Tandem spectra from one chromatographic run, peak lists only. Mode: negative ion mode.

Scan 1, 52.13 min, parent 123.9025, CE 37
123.9024 : 999;
121.8664 : 77;
51.7468 : 71;
62.3955 : 70;
57.2297 : 67;
55.6965 : 60

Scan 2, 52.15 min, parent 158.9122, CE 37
158.9122 : 999;
84.2235 : 117;
119.1195 : 97;
97.2436 : 97;
88.1838 : 93;
62.0876 : 88

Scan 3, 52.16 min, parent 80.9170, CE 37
80.9171 : 999;
72.5567 : 41;
78.5727 : 29;
62.1832 : 27

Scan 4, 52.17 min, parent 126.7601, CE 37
126.9055 : 999

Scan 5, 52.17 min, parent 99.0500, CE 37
82.9544 : 999

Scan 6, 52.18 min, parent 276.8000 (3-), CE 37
276.8003 : 999;
126.9055 : 905;
103.8387 : 71;
550.6955 : 70;
577.4778 : 67;
150.0186 : 65;
101.9970 : 65;
50.6341 : 63;
79.9900 : 61;
493.1544 : 61;
201.1996 : 60;
54.0807 : 54

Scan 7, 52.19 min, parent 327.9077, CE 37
126.9055 : 999;
254.8176 : 11

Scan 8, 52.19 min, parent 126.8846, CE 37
126.9054 : 999

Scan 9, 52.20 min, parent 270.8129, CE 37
126.9054 : 999

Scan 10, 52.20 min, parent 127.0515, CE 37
126.9054 : 999;
127.0518 : 7

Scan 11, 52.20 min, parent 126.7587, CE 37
126.9055 : 999;
127.0519 : 9

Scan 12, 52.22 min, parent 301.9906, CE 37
126.9054 : 999;
102.0563 : 36;
71.3448 : 19

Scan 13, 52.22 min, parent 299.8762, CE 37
126.9053 : 999;
98.9496 : 109;
72.8417 : 63;
202.3988 : 48;
154.8150 : 46;
60.4191 : 44

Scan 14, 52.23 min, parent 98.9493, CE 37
98.9493 : 999;
82.9544 : 41

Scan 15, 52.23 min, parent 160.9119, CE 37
160.9119 : 999;
73.0299 : 105;
59.0136 : 105;
146.0217 : 104;
107.0683 : 104

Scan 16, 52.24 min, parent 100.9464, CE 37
100.9464 : 999;
84.9515 : 41

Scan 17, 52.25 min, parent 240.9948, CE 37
75.0090 : 999;
82.8638 : 51;
67.2433 : 49;
77.1810 : 45;
184.5827 : 45;
172.7254 : 43;
101.8008 : 41

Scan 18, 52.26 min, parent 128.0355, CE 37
128.0359 : 999;
72.4117 : 236;
67.6446 : 169;
53.5340 : 147;
54.3092 : 131

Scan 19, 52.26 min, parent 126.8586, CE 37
126.9054 : 999

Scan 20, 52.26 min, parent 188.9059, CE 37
74.7239 : 999;
108.7041 : 971;
104.6087 : 934;
102.5689 : 919;
53.8088 : 854;
54.4962 : 851

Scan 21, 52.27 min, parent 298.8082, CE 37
126.9055 : 999;
245.5742 : 171;
214.4208 : 152;
146.7901 : 148;
99.5202 : 145;
83.0584 : 144;
187.6950 : 141;
89.8002 : 140;
220.1058 : 140;
69.1748 : 133

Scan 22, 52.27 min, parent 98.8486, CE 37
82.9544 : 999

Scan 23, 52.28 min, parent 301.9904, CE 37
126.9055 : 999;
100.2381 : 58;
94.8991 : 55;
119.0357 : 53;
218.3020 : 50;
72.5143 : 47;
79.7139 : 46

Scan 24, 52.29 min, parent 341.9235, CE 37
126.9054 : 999;
265.6247 : 16;
73.1491 : 16;
236.5868 : 13;
87.5488 : 11

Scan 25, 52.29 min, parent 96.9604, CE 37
96.9603 : 999;
79.9575 : 37;
52.0541 : 33;
68.8955 : 29

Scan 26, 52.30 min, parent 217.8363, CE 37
217.8367 : 999;
126.9054 : 566;
151.4339 : 53;
131.7359 : 53;
104.9558 : 52;
72.6174 : 49;
64.2687 : 47;
79.1829 : 47;
112.5565 : 46;
81.3971 : 46

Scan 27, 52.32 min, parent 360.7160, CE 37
360.7165 : 999;
126.9054 : 632;
59.9161 : 44;
102.9344 : 39

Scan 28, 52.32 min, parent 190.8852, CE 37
190.8852 : 999;
174.8903 : 272;
179.8044 : 41;
105.9520 : 36

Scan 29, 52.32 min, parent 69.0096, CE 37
68.9959 : 999;
69.0094 : 300

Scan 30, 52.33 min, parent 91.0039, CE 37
71.0488 : 999;
87.2797 : 171;
52.8268 : 157;
54.9284 : 145;
61.3459 : 141;
60.4801 : 140

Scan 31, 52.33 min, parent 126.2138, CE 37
126.2144 : 999;
104.4137 : 533;
102.8552 : 467;
58.0962 : 467

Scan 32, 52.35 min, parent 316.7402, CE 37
316.7404 : 999;
126.9057 : 221;
307.6013 : 21;
65.7147 : 19;
297.4044 : 19;
55.2926 : 17;
57.3195 : 16;
69.5852 : 16

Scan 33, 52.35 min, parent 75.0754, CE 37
72.9933 : 999

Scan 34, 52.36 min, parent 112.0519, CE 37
112.0519 : 999;
72.4164 : 246;
92.1416 : 195;
76.1957 : 177

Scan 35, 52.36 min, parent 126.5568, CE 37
126.9054 : 999;
127.0481 : 6

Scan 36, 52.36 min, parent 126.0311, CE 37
55.5867 : 999;
72.0444 : 969

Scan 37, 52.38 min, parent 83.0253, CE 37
83.0254 : 999;
71.1159 : 102;
71.1120 : 79;
54.2486 : 44;
77.2255 : 43;
68.2989 : 39;
77.9623 : 34;
59.0632 : 32

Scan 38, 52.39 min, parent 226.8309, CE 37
226.8311 : 999;
99.9261 : 599;
151.0378 : 8;
58.0539 : 8

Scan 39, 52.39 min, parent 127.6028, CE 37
60.3189 : 999;
60.2558 : 933;
107.3208 : 929;
103.7060 : 868;
71.7098 : 851;
63.9962 : 840;
82.5061 : 790

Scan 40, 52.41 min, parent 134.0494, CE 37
134.0477 : 999;
107.0363 : 299;
92.0256 : 54;
125.8656 : 43

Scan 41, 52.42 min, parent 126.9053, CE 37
126.9055 : 999

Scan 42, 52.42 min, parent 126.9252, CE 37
126.9054 : 999

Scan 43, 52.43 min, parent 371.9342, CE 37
126.9054 : 999

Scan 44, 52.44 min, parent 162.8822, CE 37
126.9054 : 999;
126.9291 : 158;
82.4118 : 150;
137.5907 : 133;
83.5602 : 131;
52.1077 : 126;
66.0024 : 126

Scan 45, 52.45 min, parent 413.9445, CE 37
126.9055 : 999;
71.2398 : 73;
71.2435 : 52;
98.9495 : 31;
101.1896 : 25;
104.6168 : 23;
60.0029 : 22

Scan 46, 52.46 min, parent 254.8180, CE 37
126.9054 : 999;
254.8184 : 136;
72.2713 : 32;
163.4213 : 21;
175.0087 : 16;
72.2678 : 16

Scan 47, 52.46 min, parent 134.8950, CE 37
134.8951 : 999;
77.1040 : 62;
78.7133 : 57;
55.3508 : 47

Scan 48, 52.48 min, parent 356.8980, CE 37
126.9054 : 999;
71.9881 : 11

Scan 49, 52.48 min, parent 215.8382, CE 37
215.8385 : 999;
126.9055 : 530;
143.1873 : 19;
126.3036 : 19;
65.8785 : 19;
83.3881 : 18;
62.7933 : 17

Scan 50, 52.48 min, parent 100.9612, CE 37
84.9515 : 999

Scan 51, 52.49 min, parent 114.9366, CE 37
114.9366 : 999;
71.6072 : 39;
71.6037 : 34;
77.5398 : 21;
78.2939 : 19;
52.6916 : 18

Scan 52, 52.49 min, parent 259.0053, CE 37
75.0089 : 999;
112.9861 : 432;
182.9892 : 150;
68.9958 : 125;
235.9053 : 114

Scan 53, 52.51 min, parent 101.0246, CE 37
84.9515 : 999

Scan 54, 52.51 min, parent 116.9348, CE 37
116.9355 : 999;
73.0297 : 433;
99.9263 : 95

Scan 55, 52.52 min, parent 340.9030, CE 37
126.9055 : 999;
71.5003 : 208;
306.9160 : 48;
159.7724 : 45;
78.7997 : 43;
130.2393 : 42;
71.4967 : 39;
60.2843 : 39;
104.0266 : 38

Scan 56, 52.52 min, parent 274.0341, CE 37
98.9494 : 999;
139.9903 : 89;
152.0449 : 83;
67.0727 : 75

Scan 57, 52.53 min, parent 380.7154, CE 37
126.9054 : 999;
380.7157 : 122

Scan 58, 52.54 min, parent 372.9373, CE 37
126.9054 : 999;
293.6921 : 13;
151.5403 : 11;
152.6551 : 10

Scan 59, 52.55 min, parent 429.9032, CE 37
126.9054 : 999;
72.4169 : 43;
50.3494 : 35;
129.3681 : 32;
166.7553 : 31;
56.7679 : 29;
202.8887 : 29

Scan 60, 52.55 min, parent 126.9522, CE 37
126.9054 : 999;
127.0494 : 7

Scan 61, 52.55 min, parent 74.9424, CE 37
72.9933 : 999;
74.9424 : 95

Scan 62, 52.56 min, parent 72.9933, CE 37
72.9932 : 999;
50.9783 : 161

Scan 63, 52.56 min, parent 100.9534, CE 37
84.9514 : 999

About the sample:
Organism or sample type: Mus musculus
Mass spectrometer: Thermo Q Exactive Plus Orbitrap
Preparation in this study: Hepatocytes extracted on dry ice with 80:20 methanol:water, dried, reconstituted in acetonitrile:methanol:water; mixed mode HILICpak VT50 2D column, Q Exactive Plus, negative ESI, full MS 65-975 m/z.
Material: primary hepatocytes
Genotype: wild type
Time: 60 min after glutamine
Treatment: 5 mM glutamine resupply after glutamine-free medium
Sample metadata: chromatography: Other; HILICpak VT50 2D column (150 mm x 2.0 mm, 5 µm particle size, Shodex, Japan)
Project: GLS2KO vs WT mouse hepatocytes
